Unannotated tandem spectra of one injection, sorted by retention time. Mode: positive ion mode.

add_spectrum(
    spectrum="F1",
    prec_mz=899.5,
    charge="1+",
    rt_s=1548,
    ions=[(371.2,0.457),(499.2,0.469),(547.0,0.232),(550.7,0.290),(551.3,0.643),(552.3,1.000),(553.1,0.511),(580.2,0.729),(598.1,0.228),(882.5,0.821)]
)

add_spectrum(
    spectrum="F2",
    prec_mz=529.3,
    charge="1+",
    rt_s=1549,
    ions=[(285.2,0.497),(304.0,0.199),(363.3,0.254),(403.1,0.239),(481.5,0.204),(487.2,0.273),(494.3,0.285),(502.2,0.192),(511.4,0.294),(512.2,1.000)]
)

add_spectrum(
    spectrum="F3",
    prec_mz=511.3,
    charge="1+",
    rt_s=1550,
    ions=[(191.0,0.218),(211.0,0.578),(229.2,0.642),(265.1,0.311),(284.8,0.179),(285.4,1.000),(327.4,0.168),(333.1,0.423),(493.1,0.154),(493.7,0.216)]
)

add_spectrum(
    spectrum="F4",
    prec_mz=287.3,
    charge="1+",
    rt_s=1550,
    ions=[(95.0,0.263),(143.0,0.189),(213.1,0.323),(228.2,0.219),(245.2,0.291),(245.9,0.172),(255.3,0.183),(269.1,1.000),(270.3,0.217),(287.3,0.449)]
)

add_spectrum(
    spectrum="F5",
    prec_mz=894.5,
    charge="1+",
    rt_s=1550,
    ions=[(481.5,0.343),(525.5,0.450),(599.2,0.407),(613.5,0.368),(639.5,0.752),(780.2,1.000),(819.3,0.373),(835.0,0.272)]
)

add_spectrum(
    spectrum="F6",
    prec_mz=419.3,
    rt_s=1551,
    ions=[(171.1,0.118),(249.2,0.101),(293.2,1.000),(294.0,0.155),(363.4,0.161),(391.2,0.124),(401.3,0.320),(402.2,0.138),(418.9,0.223),(419.5,0.151)]
)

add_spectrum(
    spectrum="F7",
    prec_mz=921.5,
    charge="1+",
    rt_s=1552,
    ions=[(521.4,0.057),(522.2,0.069),(571.3,0.307),(573.2,1.000),(574.3,0.163),(619.1,0.345),(620.1,0.086),(823.3,0.144),(824.6,0.052),(903.4,0.069)]
)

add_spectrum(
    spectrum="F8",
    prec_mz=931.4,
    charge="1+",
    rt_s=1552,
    ions=[(479.7,0.022),(582.2,0.110),(583.3,0.134),(674.5,0.016),(685.4,0.016),(839.0,0.013),(892.4,0.034),(912.8,0.028),(913.5,0.052),(931.2,1.000)]
)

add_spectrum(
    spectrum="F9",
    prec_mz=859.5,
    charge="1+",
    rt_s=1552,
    ions=[(407.0,0.124),(512.5,0.199),(595.4,0.136),(623.2,0.070),(670.4,0.194),(802.3,0.166),(822.1,0.304),(824.6,0.340),(859.8,1.000)]
)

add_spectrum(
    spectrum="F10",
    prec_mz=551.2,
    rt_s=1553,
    ions=[(295.1,0.035),(325.2,1.000),(341.2,0.027),(373.2,0.026),(488.4,0.030),(507.3,0.032),(532.6,0.076),(533.3,0.225),(541.8,0.033),(551.0,0.029)]
)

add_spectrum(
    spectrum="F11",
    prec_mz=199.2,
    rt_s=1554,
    ions=[(68.9,0.160),(84.0,0.087),(95.1,0.059),(97.1,0.067),(108.0,0.061),(111.0,1.000),(143.2,0.052),(157.1,0.123),(181.1,0.223),(199.1,0.495)]
)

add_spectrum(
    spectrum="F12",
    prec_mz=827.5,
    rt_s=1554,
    ions=[(457.2,0.270),(525.1,0.323),(599.3,0.424),(601.6,0.258),(666.3,0.739),(758.5,0.550),(777.3,0.387),(788.8,1.000),(791.5,0.406),(827.5,0.860)]
)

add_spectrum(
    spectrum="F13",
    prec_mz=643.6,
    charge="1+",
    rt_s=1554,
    ions=[(180.9,0.128),(385.8,0.270),(422.1,0.156),(495.1,0.219),(562.5,0.158),(576.2,0.331),(607.3,0.241),(608.5,1.000),(627.1,0.188),(635.9,0.249)]
)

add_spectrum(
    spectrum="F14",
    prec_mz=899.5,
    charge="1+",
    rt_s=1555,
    ions=[(273.2,0.023),(325.1,0.034),(371.2,0.130),(480.9,0.025),(499.1,0.059),(551.2,0.145),(579.1,0.100),(597.1,0.067),(881.4,0.099),(899.3,1.000)]
)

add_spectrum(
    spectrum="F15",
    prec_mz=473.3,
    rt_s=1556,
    ions=[(134.9,0.173),(277.2,0.067),(294.7,0.040),(295.2,1.000),(413.3,0.084),(431.2,0.137),(431.8,0.014),(455.4,0.029),(473.4,0.050)]
)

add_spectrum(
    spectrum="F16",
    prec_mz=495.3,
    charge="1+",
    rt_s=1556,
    ions=[(157.0,0.023),(205.0,0.043),(317.1,0.132),(333.1,0.101),(334.1,0.260),(335.1,0.053),(383.1,1.000),(453.5,0.044),(477.3,0.040),(495.3,0.073)]
)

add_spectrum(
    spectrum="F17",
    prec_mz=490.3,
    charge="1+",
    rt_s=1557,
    ions=[(212.2,0.579),(293.0,0.195),(431.3,0.172),(444.4,0.168),(454.2,0.178),(471.3,0.147),(472.5,0.807),(473.1,0.849),(475.6,0.199),(490.4,1.000)]
)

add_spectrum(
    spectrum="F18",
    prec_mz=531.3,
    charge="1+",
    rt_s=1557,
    ions=[(285.3,0.111),(287.0,0.091),(303.1,0.409),(305.2,0.099),(385.0,0.090),(397.5,0.085),(424.4,0.155),(473.2,0.137),(512.5,0.183),(513.3,1.000)]
)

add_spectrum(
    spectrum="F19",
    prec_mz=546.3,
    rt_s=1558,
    ions=[(250.3,0.026),(260.2,0.028),(275.3,0.032),(285.3,0.048),(303.1,0.192),(436.1,0.026),(473.1,0.111),(511.2,0.340),(528.8,1.000),(546.6,0.045)]
)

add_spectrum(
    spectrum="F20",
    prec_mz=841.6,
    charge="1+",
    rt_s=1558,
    ions=[(414.1,0.376),(461.1,0.771),(584.4,0.434),(660.7,0.496),(688.8,0.457),(797.0,0.460),(823.2,1.000),(823.8,0.696),(841.4,0.621),(842.0,0.386)]
)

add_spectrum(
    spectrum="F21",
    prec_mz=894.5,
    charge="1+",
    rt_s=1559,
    ions=[(299.3,0.059),(511.2,0.050),(574.0,0.037),(578.4,0.030),(591.5,0.044),(594.6,0.097),(676.3,0.144),(721.4,0.075),(859.1,0.105),(894.3,1.000)]
)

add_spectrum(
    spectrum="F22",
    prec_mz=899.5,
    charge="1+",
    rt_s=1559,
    ions=[(325.2,0.543),(371.2,0.842),(372.3,0.669),(499.3,0.379),(551.3,1.000),(552.2,0.512),(579.1,0.775),(580.2,0.447),(882.1,0.690),(899.9,0.608)]
)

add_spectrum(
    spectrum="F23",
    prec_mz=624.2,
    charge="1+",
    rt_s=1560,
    ions=[(430.6,0.308),(457.2,0.284),(470.5,0.280),(502.3,0.279),(504.1,0.447),(545.2,0.292),(563.4,0.281),(578.3,0.365),(605.0,0.321),(606.1,1.000)]
)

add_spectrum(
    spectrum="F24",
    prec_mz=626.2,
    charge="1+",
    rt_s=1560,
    ions=[(324.5,0.303),(373.2,1.000),(374.1,0.241),(391.0,0.237),(490.8,0.411),(539.1,0.246),(557.8,0.267),(580.2,0.421),(585.1,0.468),(608.3,0.891)]
)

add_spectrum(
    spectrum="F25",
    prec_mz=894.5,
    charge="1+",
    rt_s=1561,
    ions=[(331.4,0.072),(555.4,0.222),(593.6,0.167),(827.0,0.322),(849.3,0.456),(876.9,0.538),(894.6,1.000)]
)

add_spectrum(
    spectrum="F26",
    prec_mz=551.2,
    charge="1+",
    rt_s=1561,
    ions=[(231.1,0.013),(249.1,0.024),(325.2,1.000),(326.2,0.222),(341.1,0.078),(454.4,0.013),(491.4,0.030),(533.2,0.301),(534.3,0.153),(551.4,0.043)]
)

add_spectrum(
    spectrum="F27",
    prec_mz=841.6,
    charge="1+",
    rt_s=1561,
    ions=[(299.4,0.487),(337.2,0.532),(683.7,0.632),(705.9,0.465),(765.1,0.573),(784.3,0.500),(793.1,1.000),(804.2,0.562),(825.5,0.746),(841.4,0.607)]
)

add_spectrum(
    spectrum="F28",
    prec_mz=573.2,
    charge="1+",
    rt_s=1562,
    ions=[(198.8,0.079),(270.9,1.000),(272.1,0.203),(318.0,0.075),(319.0,0.110),(319.9,0.083),(345.0,0.323),(346.2,0.055),(555.3,0.068),(573.3,0.905)]
)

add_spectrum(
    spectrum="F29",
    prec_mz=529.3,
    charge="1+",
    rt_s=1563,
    ions=[(285.1,1.000),(303.0,0.995),(404.3,0.022),(409.5,0.033),(471.4,0.025),(483.1,0.028),(485.4,0.027),(493.4,0.024),(511.2,0.873),(529.3,0.033)]
)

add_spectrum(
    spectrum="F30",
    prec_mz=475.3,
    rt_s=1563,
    ions=[(295.2,0.036),(296.3,0.039),(297.2,0.028),(414.3,0.026),(415.5,0.019),(432.3,0.042),(433.2,0.021),(456.3,0.028),(457.4,0.113),(475.3,1.000)]
)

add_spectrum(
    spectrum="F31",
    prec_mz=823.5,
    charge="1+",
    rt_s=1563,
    ions=[(251.1,0.101),(421.4,0.374),(583.4,0.182),(627.8,0.145),(643.4,0.166),(682.3,0.108),(703.7,0.151),(747.3,0.120),(763.2,0.520),(823.5,1.000)]
)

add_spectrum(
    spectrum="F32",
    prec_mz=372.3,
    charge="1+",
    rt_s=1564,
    ions=[(114.0,0.121),(129.1,0.122),(147.0,0.254),(259.0,0.423),(260.0,0.209),(271.1,0.158),(313.2,0.224),(327.4,1.000),(354.2,0.287),(372.3,0.231)]
)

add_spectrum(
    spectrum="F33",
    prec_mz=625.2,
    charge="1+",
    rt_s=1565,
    ions=[(295.4,0.511),(373.3,0.659),(399.2,0.418),(487.4,0.392),(542.3,0.534),(543.5,0.412),(556.6,1.000),(589.0,0.481),(606.7,0.696),(616.4,0.816)]
)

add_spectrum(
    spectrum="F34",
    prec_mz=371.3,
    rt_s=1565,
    ions=[(129.0,0.479),(146.9,0.718),(192.1,0.159),(240.9,0.294),(259.0,1.000),(327.3,0.220),(329.1,0.516),(353.2,0.164),(354.3,0.198),(371.4,0.153)]
)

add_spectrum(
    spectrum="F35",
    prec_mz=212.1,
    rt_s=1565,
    ions=[(93.9,0.403),(118.9,0.360),(152.1,0.100),(156.1,0.016),(169.2,0.024),(170.1,1.000),(170.9,0.016),(194.2,0.048),(195.0,0.327),(212.1,0.678)]
)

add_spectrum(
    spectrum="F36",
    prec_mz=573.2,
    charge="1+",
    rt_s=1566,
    ions=[(198.9,0.127),(253.0,0.060),(271.0,0.841),(316.9,0.154),(318.9,0.841),(345.0,0.327),(473.0,0.056),(554.4,0.059),(555.2,0.139),(573.3,1.000)]
)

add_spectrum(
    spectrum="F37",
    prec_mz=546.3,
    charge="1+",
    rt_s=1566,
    ions=[(304.3,0.391),(479.0,0.148),(504.3,0.147),(511.1,0.163),(512.2,0.755),(528.3,0.154),(528.8,0.190),(529.4,0.652),(530.0,1.000),(546.6,0.176)]
)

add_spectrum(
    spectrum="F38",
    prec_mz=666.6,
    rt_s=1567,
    ions=[(354.2,0.133),(453.2,0.134),(606.4,0.847),(607.4,1.000),(617.6,0.128),(621.1,0.144),(631.3,0.241),(638.4,0.169),(644.3,0.168),(648.5,0.365)]
)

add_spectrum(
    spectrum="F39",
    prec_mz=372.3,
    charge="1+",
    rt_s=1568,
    ions=[(147.0,0.166),(259.1,0.099),(260.2,0.162),(271.1,0.212),(313.2,0.146),(327.3,1.000),(328.2,0.407),(354.2,0.201),(355.2,0.162),(372.3,0.117)]
)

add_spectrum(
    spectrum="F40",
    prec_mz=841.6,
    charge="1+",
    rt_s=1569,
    ions=[(265.2,0.231),(313.2,0.442),(323.3,0.266),(346.4,0.140),(579.2,0.153),(593.3,0.307),(707.1,0.191),(783.2,1.000),(785.4,0.166),(825.1,0.248)]
)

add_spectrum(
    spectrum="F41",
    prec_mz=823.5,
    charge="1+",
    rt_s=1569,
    ions=[(268.9,0.641),(377.3,0.219),(589.9,0.357),(614.2,0.533),(642.1,0.257),(704.5,1.000),(742.7,0.298),(764.8,0.749),(788.5,0.239),(806.1,0.449)]
)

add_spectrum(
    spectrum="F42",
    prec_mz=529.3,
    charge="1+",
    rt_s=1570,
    ions=[(285.0,0.306),(286.4,0.596),(300.4,0.099),(302.9,0.206),(304.2,0.555),(341.5,0.157),(485.2,0.111),(511.2,0.141),(512.2,1.000),(529.2,0.243)]
)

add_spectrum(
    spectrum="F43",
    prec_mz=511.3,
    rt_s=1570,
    ions=[(190.9,0.312),(211.1,0.770),(229.1,0.909),(265.0,0.170),(285.4,1.000),(326.9,0.188),(327.5,0.203),(333.2,0.157),(429.1,0.261),(492.9,0.344)]
)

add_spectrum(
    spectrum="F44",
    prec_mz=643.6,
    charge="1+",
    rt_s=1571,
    ions=[(562.4,0.080),(574.8,0.065),(575.4,0.163),(605.2,0.642),(606.2,0.127),(607.1,1.000),(608.1,0.057),(611.3,0.071),(617.4,0.064),(643.5,0.059)]
)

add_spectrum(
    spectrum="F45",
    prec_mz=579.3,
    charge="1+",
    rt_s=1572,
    ions=[(261.4,0.123),(308.4,0.086),(314.5,0.093),(353.3,0.255),(489.4,0.105),(497.4,0.086),(498.3,0.066),(519.4,0.623),(533.3,0.093),(561.2,1.000)]
)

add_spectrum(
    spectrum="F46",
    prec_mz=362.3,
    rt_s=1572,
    ions=[(243.4,0.086),(245.3,0.185),(250.3,0.112),(263.2,0.184),(266.2,0.158),(280.3,0.518),(320.2,0.101),(320.9,0.323),(334.2,0.236),(362.3,1.000)]
)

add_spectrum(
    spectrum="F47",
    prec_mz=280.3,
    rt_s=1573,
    ions=[(142.2,0.031),(165.1,0.042),(170.2,0.039),(189.2,0.069),(198.3,0.043),(221.2,0.043),(237.1,0.040),(245.1,0.463),(263.2,1.000),(280.1,0.310)]
)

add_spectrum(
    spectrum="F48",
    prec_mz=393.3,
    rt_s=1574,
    ions=[(148.8,0.054),(150.0,0.099),(205.2,0.054),(231.3,0.057),(262.5,0.054),(281.2,0.191),(343.4,0.060),(375.3,0.188),(376.3,0.108),(393.2,1.000)]
)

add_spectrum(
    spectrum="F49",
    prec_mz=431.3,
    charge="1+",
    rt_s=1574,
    ions=[(226.9,0.045),(278.0,0.039),(332.2,0.052),(355.2,0.036),(362.9,0.196),(386.7,0.063),(387.4,0.074),(395.2,0.037),(413.3,1.000),(431.2,0.195)]
)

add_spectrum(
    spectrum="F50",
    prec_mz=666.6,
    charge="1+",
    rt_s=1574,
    ions=[(487.4,0.377),(499.9,0.302),(511.2,0.418),(547.4,0.367),(562.6,0.274),(598.9,0.407),(607.4,1.000),(639.1,0.626),(640.2,0.269),(649.2,0.668)]
)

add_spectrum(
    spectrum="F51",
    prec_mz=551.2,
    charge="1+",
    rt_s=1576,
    ions=[(325.2,1.000),(341.0,0.100),(383.5,0.035),(415.2,0.059),(468.2,0.049),(491.3,0.099),(510.2,0.095),(514.5,0.030),(533.1,0.494),(551.5,0.165)]
)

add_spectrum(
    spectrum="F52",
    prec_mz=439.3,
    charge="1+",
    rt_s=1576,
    ions=[(261.1,0.014),(319.3,0.027),(326.2,0.013),(351.3,0.012),(371.1,0.077),(383.2,0.023),(398.0,0.015),(421.2,0.144),(422.2,1.000),(439.5,0.043)]
)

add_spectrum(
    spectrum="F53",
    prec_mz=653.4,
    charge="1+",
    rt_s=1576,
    ions=[(359.2,0.226),(504.3,0.097),(593.4,0.097),(594.3,0.130),(608.7,0.101),(612.2,1.000),(629.5,0.201),(630.2,0.189),(635.2,0.301),(653.6,0.390)]
)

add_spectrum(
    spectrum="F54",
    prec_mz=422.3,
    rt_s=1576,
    ions=[(120.9,0.398),(206.1,0.051),(217.1,1.000),(232.0,0.079),(328.2,0.516),(340.4,0.067),(376.9,0.054),(404.1,0.094),(405.2,0.076),(422.4,0.312)]
)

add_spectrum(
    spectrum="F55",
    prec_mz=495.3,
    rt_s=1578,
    ions=[(317.2,0.172),(333.0,0.153),(334.1,0.263),(335.0,0.152),(383.1,1.000),(427.2,0.132),(453.2,0.477),(477.3,0.318),(494.9,0.170),(495.4,0.234)]
)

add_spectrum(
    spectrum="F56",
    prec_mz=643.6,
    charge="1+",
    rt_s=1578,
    ions=[(386.3,0.556),(449.5,0.645),(455.4,0.634),(474.3,0.476),(508.8,0.858),(528.2,0.524),(545.5,1.000),(563.1,0.653),(582.6,0.495),(600.4,0.729)]
)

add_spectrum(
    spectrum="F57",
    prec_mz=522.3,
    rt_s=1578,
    ions=[(282.9,0.406),(392.2,0.380),(409.1,0.316),(423.2,0.474),(454.1,0.355),(463.3,0.352),(486.2,0.418),(504.2,1.000),(505.1,0.427),(522.4,0.657)]
)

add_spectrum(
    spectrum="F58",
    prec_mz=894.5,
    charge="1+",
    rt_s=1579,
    ions=[(335.5,0.045),(513.1,0.049),(717.6,0.085),(773.5,0.066),(833.5,0.057),(834.2,0.077),(836.3,0.050),(858.7,0.134),(876.3,0.095),(894.4,1.000)]
)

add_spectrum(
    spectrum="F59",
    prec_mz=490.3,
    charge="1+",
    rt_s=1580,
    ions=[(212.2,0.686),(242.3,0.104),(268.1,0.124),(318.8,0.100),(363.7,0.140),(471.6,0.121),(472.2,0.126),(473.0,0.238),(473.6,0.198),(490.4,1.000)]
)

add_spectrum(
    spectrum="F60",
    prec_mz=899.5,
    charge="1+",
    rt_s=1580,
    ions=[(339.1,0.585),(551.1,0.458),(561.2,0.465),(579.3,0.743),(597.3,0.490),(841.3,0.487),(849.4,0.486),(850.2,0.351),(881.4,0.582),(882.2,1.000)]
)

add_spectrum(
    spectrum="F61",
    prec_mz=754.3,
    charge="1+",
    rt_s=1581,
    ions=[(475.3,0.011),(493.1,0.017),(493.9,0.058),(506.5,0.010),(549.1,0.381),(550.2,1.000),(567.5,0.013),(643.0,0.072),(644.1,0.308),(719.0,0.020)]
)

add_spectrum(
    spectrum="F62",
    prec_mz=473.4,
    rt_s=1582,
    ions=[(135.2,0.074),(277.2,0.026),(295.1,0.599),(311.3,0.026),(392.3,0.025),(413.2,1.000),(428.5,0.042),(431.2,0.964),(455.2,0.121),(473.4,0.216)]
)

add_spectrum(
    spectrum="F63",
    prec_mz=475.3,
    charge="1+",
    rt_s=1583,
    ions=[(296.1,0.009),(394.2,0.011),(414.2,0.024),(415.2,0.022),(431.3,0.018),(432.3,0.031),(433.3,0.025),(457.4,0.104),(458.2,0.026),(475.3,1.000)]
)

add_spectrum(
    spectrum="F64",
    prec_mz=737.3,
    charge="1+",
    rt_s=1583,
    ions=[(405.3,0.128),(617.3,0.471),(621.3,0.248),(624.2,0.170),(642.3,0.235),(643.1,0.549),(668.7,0.238),(677.6,0.823),(698.5,0.283),(737.5,1.000)]
)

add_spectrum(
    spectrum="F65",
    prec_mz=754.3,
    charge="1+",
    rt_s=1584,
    ions=[(493.1,0.036),(494.0,0.069),(495.1,0.073),(527.3,0.033),(549.4,0.189),(550.1,0.776),(551.1,1.000),(644.1,0.155),(644.8,0.047),(645.3,0.228)]
)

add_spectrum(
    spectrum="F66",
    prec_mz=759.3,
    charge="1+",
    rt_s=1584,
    ions=[(362.4,0.410),(432.2,0.369),(551.9,1.000),(566.2,0.526),(623.3,0.371),(624.6,0.417),(657.0,0.594),(691.6,0.357),(692.2,0.365),(701.2,0.340)]
)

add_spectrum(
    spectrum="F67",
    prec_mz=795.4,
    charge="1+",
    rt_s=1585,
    ions=[(495.4,0.102),(573.4,0.147),(617.6,0.135),(673.4,0.125),(679.3,0.099),(714.9,0.183),(735.3,0.320),(735.8,0.113),(777.2,0.108),(795.6,1.000)]
)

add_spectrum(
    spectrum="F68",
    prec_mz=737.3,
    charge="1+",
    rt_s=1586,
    ions=[(250.1,0.103),(622.8,0.147),(656.2,0.112),(661.7,0.169),(665.3,0.192),(678.4,0.280),(692.2,0.118),(708.4,0.548),(720.2,0.324),(737.6,1.000)]
)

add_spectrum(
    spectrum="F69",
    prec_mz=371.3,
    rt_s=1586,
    ions=[(110.9,0.174),(128.9,0.626),(146.9,0.761),(240.9,0.437),(259.0,1.000),(328.1,0.124),(329.1,0.355),(353.1,0.160),(354.3,0.173),(371.0,0.185)]
)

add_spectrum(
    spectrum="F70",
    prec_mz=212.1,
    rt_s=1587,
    ions=[(93.9,0.212),(119.0,0.230),(152.1,0.085),(170.1,1.000),(194.1,0.034),(195.1,0.193),(212.1,0.598)]
)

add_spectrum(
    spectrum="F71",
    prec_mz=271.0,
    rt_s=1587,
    ions=[(133.2,0.020),(169.2,0.019),(213.2,0.020),(225.9,1.000),(229.2,0.040),(243.3,0.027),(252.2,0.056),(253.2,0.048),(255.3,0.027),(271.1,0.135)]
)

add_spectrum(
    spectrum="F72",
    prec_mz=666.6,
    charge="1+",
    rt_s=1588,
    ions=[(295.3,0.140),(473.3,0.282),(538.3,0.174),(547.4,0.221),(593.8,0.245),(606.5,0.671),(607.3,1.000),(634.9,0.158),(648.6,0.148),(666.6,0.537)]
)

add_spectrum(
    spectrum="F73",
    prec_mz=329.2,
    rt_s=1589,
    ions=[(187.2,0.096),(201.1,0.100),(207.2,0.115),(221.1,0.115),(229.2,0.161),(247.0,0.091),(283.1,0.112),(293.2,0.375),(311.2,1.000),(329.0,0.532)]
)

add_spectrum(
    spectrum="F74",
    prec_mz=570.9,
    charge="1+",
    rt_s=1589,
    ions=[(271.1,0.113),(316.9,0.477),(317.9,0.156),(319.0,1.000),(409.4,0.045),(443.1,0.065),(457.0,0.042),(539.2,0.071),(554.2,0.044),(555.2,0.161)]
)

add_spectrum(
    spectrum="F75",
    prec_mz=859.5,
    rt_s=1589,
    ions=[(445.0,0.089),(578.4,0.098),(586.9,0.092),(689.3,0.094),(761.6,0.098),(813.6,0.203),(817.5,0.144),(841.2,0.116),(859.2,1.000),(859.7,0.533)]
)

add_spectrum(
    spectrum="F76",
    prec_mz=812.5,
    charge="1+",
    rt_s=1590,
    ions=[(325.1,0.154),(439.2,0.058),(453.4,0.083),(495.0,0.160),(575.2,0.045),(584.3,0.058),(639.8,0.020),(648.5,0.020),(754.7,0.021),(812.3,1.000)]
)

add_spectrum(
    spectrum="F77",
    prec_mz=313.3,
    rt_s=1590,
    ions=[(175.0,0.186),(244.9,0.280),(253.1,0.281),(257.1,0.288),(263.2,0.235),(271.2,0.157),(295.0,0.460),(295.6,0.289),(296.2,0.152),(313.1,1.000)]
)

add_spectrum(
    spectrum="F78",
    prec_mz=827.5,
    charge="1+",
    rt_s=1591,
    ions=[(299.2,0.267),(481.1,0.270),(567.6,0.286),(639.7,0.339),(707.1,0.298),(745.0,0.373),(766.8,0.558),(791.4,0.273),(809.2,1.000),(827.4,0.564)]
)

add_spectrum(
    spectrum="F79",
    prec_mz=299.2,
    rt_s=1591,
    ions=[(94.9,0.201),(123.0,0.260),(137.1,0.150),(196.9,0.154),(249.1,0.137),(253.2,0.135),(269.1,0.171),(281.0,1.000),(284.3,0.215),(299.2,0.449)]
)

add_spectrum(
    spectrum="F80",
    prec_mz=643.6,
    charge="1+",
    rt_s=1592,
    ions=[(294.3,0.348),(385.0,0.503),(433.7,0.524),(483.2,0.258),(526.9,0.446),(537.5,0.319),(549.2,0.474),(625.4,0.621),(626.4,0.298),(643.5,1.000)]
)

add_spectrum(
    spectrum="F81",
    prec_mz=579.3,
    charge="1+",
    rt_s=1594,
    ions=[(242.9,0.151),(261.1,0.309),(335.3,0.107),(353.2,0.393),(496.4,0.131),(498.4,0.088),(519.4,0.255),(560.4,0.167),(561.2,1.000),(562.1,0.091)]
)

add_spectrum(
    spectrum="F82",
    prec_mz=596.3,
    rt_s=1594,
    ions=[(243.1,0.313),(261.2,0.243),(353.0,0.245),(470.2,0.259),(475.5,0.232),(512.4,0.277),(513.4,0.287),(561.1,1.000),(578.3,0.435),(579.2,0.796)]
)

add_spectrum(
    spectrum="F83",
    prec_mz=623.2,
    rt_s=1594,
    ions=[(271.0,1.000),(345.0,0.262),(495.4,0.304),(502.5,0.233),(540.4,0.547),(563.3,0.462),(564.7,0.290),(604.2,0.308),(605.3,0.643),(623.2,0.426)]
)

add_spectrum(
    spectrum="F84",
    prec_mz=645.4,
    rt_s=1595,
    ions=[(323.3,0.415),(332.4,0.613),(365.1,0.483),(439.2,0.447),(508.9,0.442),(576.8,0.871),(621.8,0.760),(626.4,0.689),(627.0,0.832),(645.4,1.000)]
)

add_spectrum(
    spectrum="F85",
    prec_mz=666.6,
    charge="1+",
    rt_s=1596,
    ions=[(297.1,0.220),(531.2,0.169),(547.2,0.294),(548.2,0.200),(599.0,0.285),(607.4,1.000),(631.2,0.242),(631.8,0.177),(632.6,0.215),(649.4,0.584)]
)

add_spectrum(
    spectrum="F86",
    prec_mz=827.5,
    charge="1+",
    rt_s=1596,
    ions=[(286.4,0.284),(503.2,0.247),(517.0,0.396),(532.5,0.286),(541.4,0.257),(760.6,0.354),(782.8,0.249),(809.5,0.347),(810.3,1.000),(827.7,0.877)]
)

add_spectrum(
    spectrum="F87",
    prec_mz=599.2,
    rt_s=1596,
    ions=[(271.0,0.305),(367.5,0.226),(372.9,0.461),(373.5,0.240),(392.0,0.137),(462.7,0.135),(485.4,0.156),(563.0,0.280),(580.3,0.359),(581.2,1.000)]
)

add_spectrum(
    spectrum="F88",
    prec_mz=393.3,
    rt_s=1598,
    ions=[(274.1,0.042),(279.9,0.045),(281.1,0.213),(325.1,0.042),(333.6,0.105),(337.2,0.048),(357.3,0.065),(365.3,0.047),(375.2,0.120),(393.2,1.000)]
)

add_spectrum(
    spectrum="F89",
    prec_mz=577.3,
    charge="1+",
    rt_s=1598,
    ions=[(334.2,0.109),(351.3,0.764),(352.2,0.110),(457.4,0.108),(496.4,0.145),(517.3,0.144),(558.1,0.208),(558.7,0.166),(559.2,1.000),(560.3,0.112)]
)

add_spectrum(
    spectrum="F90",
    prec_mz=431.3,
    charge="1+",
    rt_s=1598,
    ions=[(227.1,0.066),(294.6,0.051),(362.6,0.224),(371.2,0.037),(386.2,0.043),(389.1,0.048),(412.5,0.035),(413.3,1.000),(414.3,0.041),(431.3,0.249)]
)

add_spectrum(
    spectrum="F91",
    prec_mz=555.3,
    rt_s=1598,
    ions=[(237.4,0.224),(255.3,0.306),(311.2,0.394),(329.1,0.430),(423.4,0.117),(494.4,0.125),(524.6,0.117),(527.3,0.196),(536.3,0.155),(537.3,1.000)]
)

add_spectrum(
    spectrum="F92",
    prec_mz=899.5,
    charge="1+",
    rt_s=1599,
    ions=[(371.4,0.041),(551.0,0.144),(561.2,0.046),(579.2,0.058),(597.1,0.090),(642.3,0.043),(849.3,0.053),(863.3,0.041),(881.3,0.363),(899.3,1.000)]
)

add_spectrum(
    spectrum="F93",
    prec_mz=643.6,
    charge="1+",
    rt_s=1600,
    ions=[(325.3,0.480),(335.4,0.519),(451.5,0.787),(496.5,0.622),(538.4,0.833),(546.6,0.641),(599.0,0.808),(608.7,0.951),(626.5,1.000),(627.3,0.580)]
)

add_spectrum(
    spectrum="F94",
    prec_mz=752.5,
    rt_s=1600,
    ions=[(476.3,0.520),(494.3,1.000),(495.5,0.202),(606.4,0.133),(692.1,0.311),(692.9,0.190),(709.7,0.295),(720.5,0.143),(734.5,0.221),(752.5,0.336)]
)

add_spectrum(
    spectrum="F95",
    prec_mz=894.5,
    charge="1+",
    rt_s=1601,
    ions=[(591.5,0.029),(601.2,0.070),(637.8,0.065),(660.2,0.028),(825.5,0.050),(827.3,0.028),(833.4,0.376),(851.5,0.126),(875.4,0.049),(894.5,1.000)]
)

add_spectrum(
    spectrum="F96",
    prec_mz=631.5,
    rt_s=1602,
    ions=[(215.2,0.189),(319.3,0.952),(375.3,1.000),(570.9,0.192),(571.5,0.192),(573.2,0.597),(587.5,0.152),(613.1,0.158),(613.7,0.908),(631.6,0.504)]
)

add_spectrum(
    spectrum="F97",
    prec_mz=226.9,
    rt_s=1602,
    ions=[(90.8,0.128),(144.2,0.032),(158.9,1.000),(163.5,0.037),(165.0,0.031),(198.2,0.031),(209.1,0.142),(213.2,0.060),(218.1,0.052),(227.1,0.134)]
)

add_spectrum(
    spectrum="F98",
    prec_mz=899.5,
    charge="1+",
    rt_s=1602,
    ions=[(339.2,0.797),(341.2,0.315),(447.1,0.385),(551.1,0.455),(578.9,0.429),(597.5,0.708),(839.3,0.311),(850.1,0.555),(881.5,1.000),(882.4,0.709)]
)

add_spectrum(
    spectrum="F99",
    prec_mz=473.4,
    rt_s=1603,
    ions=[(295.2,0.354),(306.1,0.036),(311.3,0.063),(392.0,0.041),(413.3,0.959),(431.2,1.000),(432.2,0.049),(453.7,0.056),(455.3,0.147),(473.3,0.415)]
)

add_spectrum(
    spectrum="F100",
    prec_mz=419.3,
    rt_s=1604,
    ions=[(293.1,1.000),(294.2,0.279),(313.4,0.170),(375.4,0.177),(377.7,0.264),(383.0,0.551),(401.1,0.582),(401.9,0.225),(402.5,0.246),(419.3,0.872)]
)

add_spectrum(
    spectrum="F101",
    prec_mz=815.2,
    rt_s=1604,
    ions=[(319.3,0.230),(354.4,0.123),(647.3,0.214),(654.3,0.102),(701.5,0.119),(733.7,0.096),(754.5,0.133),(764.4,0.103),(797.6,0.130),(815.2,1.000)]
)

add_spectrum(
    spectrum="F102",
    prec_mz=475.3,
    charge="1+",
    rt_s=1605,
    ions=[(365.2,0.013),(394.4,0.009),(414.3,0.025),(415.3,0.011),(431.3,0.010),(432.3,0.036),(433.4,0.016),(457.3,0.121),(458.4,0.015),(475.3,1.000)]
)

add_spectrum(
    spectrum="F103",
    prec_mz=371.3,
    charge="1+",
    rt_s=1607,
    ions=[(111.0,0.162),(128.9,0.649),(146.9,0.597),(240.8,0.435),(259.0,1.000),(290.3,0.074),(329.2,0.198),(353.2,0.077),(354.2,0.082),(371.3,0.187)]
)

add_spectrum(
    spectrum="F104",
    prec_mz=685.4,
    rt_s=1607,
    ions=[(517.0,0.414),(527.5,0.377),(583.4,0.377),(619.6,0.457),(625.4,0.510),(628.1,0.565),(639.8,0.396),(666.5,0.386),(667.5,1.000),(685.7,0.573)]
)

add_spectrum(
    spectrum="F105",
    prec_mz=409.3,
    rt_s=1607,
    ions=[(281.1,0.584),(293.2,0.211),(297.1,0.436),(327.4,0.187),(341.1,0.210),(349.4,0.158),(367.0,0.195),(391.2,0.626),(392.3,0.173),(409.3,1.000)]
)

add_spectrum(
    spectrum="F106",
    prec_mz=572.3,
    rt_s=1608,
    ions=[(316.9,0.742),(318.0,0.451),(319.0,1.000),(329.3,0.102),(345.1,0.133),(501.5,0.077),(537.1,0.192),(553.7,0.112),(554.4,0.111),(555.1,0.137)]
)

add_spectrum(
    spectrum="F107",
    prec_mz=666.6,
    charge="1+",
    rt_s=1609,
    ions=[(415.2,0.244),(442.2,0.219),(494.9,0.223),(513.2,0.199),(588.1,0.346),(599.3,0.458),(603.6,0.244),(606.3,1.000),(607.5,0.933),(666.4,0.213)]
)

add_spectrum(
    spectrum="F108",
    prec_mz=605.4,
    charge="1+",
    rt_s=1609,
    ions=[(255.2,0.213),(257.2,0.239),(331.2,0.287),(468.7,0.188),(503.5,0.212),(513.3,1.000),(536.7,0.328),(545.5,0.297),(587.5,0.839),(605.5,0.185)]
)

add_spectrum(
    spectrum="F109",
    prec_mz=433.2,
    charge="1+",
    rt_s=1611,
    ions=[(373.2,0.142),(387.0,0.150),(391.3,0.682),(392.2,0.177),(397.3,0.271),(404.7,0.209),(414.3,1.000),(415.2,0.458),(418.2,0.158),(433.3,0.838)]
)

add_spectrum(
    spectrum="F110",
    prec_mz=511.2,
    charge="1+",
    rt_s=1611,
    ions=[(333.1,0.379),(365.2,0.373),(429.1,0.558),(442.9,0.647),(467.2,0.351),(468.3,0.316),(475.1,0.454),(492.5,1.000),(493.1,0.486),(511.4,0.377)]
)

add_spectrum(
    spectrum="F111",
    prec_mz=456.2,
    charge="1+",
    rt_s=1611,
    ions=[(256.0,0.016),(289.2,0.033),(395.4,0.016),(411.1,1.000),(412.0,0.019),(412.8,0.028),(437.4,0.039),(438.3,0.036),(439.2,0.059),(456.4,0.118)]
)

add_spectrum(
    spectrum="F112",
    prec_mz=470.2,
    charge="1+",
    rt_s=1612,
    ions=[(308.4,0.031),(409.2,0.038),(411.1,1.000),(418.9,0.031),(424.3,0.030),(434.5,0.025),(451.2,0.076),(452.5,0.045),(453.3,0.052),(470.3,0.200)]
)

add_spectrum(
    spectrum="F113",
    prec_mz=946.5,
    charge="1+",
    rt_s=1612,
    ions=[(491.8,0.120),(605.5,0.074),(688.6,0.050),(809.3,0.057),(883.4,0.060),(896.2,0.052),(902.8,0.051),(910.2,0.078),(927.8,0.147),(946.9,1.000)]
)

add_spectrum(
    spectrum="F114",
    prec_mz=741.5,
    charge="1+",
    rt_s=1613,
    ions=[(365.2,0.561),(379.4,0.555),(541.3,0.416),(556.7,0.678),(659.6,0.558),(672.7,0.430),(681.5,0.832),(687.9,0.550),(705.1,0.744),(723.5,1.000)]
)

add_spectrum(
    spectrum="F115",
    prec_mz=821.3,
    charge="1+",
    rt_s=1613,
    ions=[(327.0,0.395),(369.1,0.251),(411.2,1.000),(691.0,0.041),(701.6,0.101),(760.3,0.074),(761.5,0.317),(785.4,0.059),(803.4,0.085),(821.4,0.120)]
)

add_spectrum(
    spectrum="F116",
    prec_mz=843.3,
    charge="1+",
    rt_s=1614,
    ions=[(433.2,1.000),(525.3,0.060),(681.6,0.024),(706.5,0.044),(760.2,0.052),(774.9,0.028),(780.7,0.026),(796.8,0.061),(825.5,0.042),(843.0,0.724)]
)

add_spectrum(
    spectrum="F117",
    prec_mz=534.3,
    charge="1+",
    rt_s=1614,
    ions=[(354.4,0.382),(408.2,0.489),(411.3,0.929),(437.4,0.331),(470.7,0.317),(491.3,0.282),(492.5,0.465),(515.3,0.818),(516.2,0.945),(534.4,1.000)]
)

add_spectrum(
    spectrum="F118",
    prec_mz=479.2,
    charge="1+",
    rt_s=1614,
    ions=[(367.3,0.141),(396.3,0.255),(397.1,0.112),(411.0,0.471),(419.3,0.138),(443.3,0.202),(460.3,0.156),(461.3,0.219),(462.0,0.269),(479.3,1.000)]
)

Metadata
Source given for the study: sea water
Instrument: TSQ Vantage (Thermo Scientific)
Setting: coastal bay, surface water
Material: surface seawater
Method: reverse phase LC, TSQ Vantage SRM, ESI
Project: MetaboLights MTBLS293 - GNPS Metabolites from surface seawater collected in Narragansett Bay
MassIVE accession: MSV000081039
